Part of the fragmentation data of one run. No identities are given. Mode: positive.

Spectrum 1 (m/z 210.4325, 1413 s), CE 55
(74.458 | 86)  (76.043 | 98)  (106.378 | 93)  (107.244 | 86)  (110.672 | 99)  (112.942 | 93)  (137.909 | 97)  (188.565 | 100)

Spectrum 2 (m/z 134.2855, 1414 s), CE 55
(69.980 | 97)  (71.069 | 93)  (74.994 | 82)  (96.863 | 100)

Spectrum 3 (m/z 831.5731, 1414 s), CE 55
(58.908 | 76)  (119.147 | 96)  (552.458 | 100)  (581.357 | 83)  (716.045 | 87)

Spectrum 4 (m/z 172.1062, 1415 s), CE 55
(59.436 | 72)  (69.405 | 100)  (74.660 | 99)  (84.871 | 80)  (92.425 | 90)  (95.041 | 84)  (103.847 | 84)  (105.690 | 78)  (134.773 | 82)  (154.465 | 84)

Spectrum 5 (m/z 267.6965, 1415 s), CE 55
(59.030 | 79)  (76.874 | 83)  (77.909 | 79)  (77.951 | 81)  (81.955 | 84)  (90.005 | 85)  (95.988 | 76)  (100.960 | 86)  (102.940 | 81)  (118.140 | 90)  (165.111 | 87)  (180.806 | 95)  (193.172 | 87)  (213.090 | 100)  (235.765 | 88)  (250.049 | 78)  (255.037 | 84)  (255.194 | 91)

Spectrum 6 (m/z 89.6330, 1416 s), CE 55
(52.055 | 86)  (60.059 | 82)  (72.284 | 100)  (74.068 | 94)  (87.359 | 92)

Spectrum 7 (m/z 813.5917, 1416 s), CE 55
(92.897 | 75)  (141.855 | 76)  (224.035 | 78)  (581.108 | 100)  (810.404 | 98)

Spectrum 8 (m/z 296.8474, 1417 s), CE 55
(51.818 | 84)  (55.937 | 89)  (57.087 | 78)  (58.775 | 83)  (74.244 | 100)

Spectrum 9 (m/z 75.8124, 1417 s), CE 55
(54.801 | 75)  (62.282 | 81)  (68.092 | 100)

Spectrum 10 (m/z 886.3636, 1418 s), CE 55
(66.921 | 72)  (71.065 | 73)  (84.992 | 73)  (117.053 | 87)  (189.086 | 77)  (275.310 | 88)  (538.829 | 100)

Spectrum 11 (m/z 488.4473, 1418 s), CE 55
(50.723 | 54)  (59.053 | 71)  (76.125 | 73)  (138.617 | 76)  (203.304 | 70)  (336.605 | 100)

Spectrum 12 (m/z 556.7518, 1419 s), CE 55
(120.985 | 73)  (178.073 | 80)  (227.091 | 70)  (259.721 | 77)  (326.275 | 84)  (416.123 | 100)  (420.102 | 71)  (440.403 | 77)

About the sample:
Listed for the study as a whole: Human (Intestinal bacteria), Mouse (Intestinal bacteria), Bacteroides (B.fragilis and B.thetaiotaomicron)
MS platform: Thermo Q-Exactive HF
Sample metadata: material: culture medium supernatant; treatment: 13C-labelled inulin tracer; time: 24 h; method: Fmoc-derivatization-LC-HRMS
Title: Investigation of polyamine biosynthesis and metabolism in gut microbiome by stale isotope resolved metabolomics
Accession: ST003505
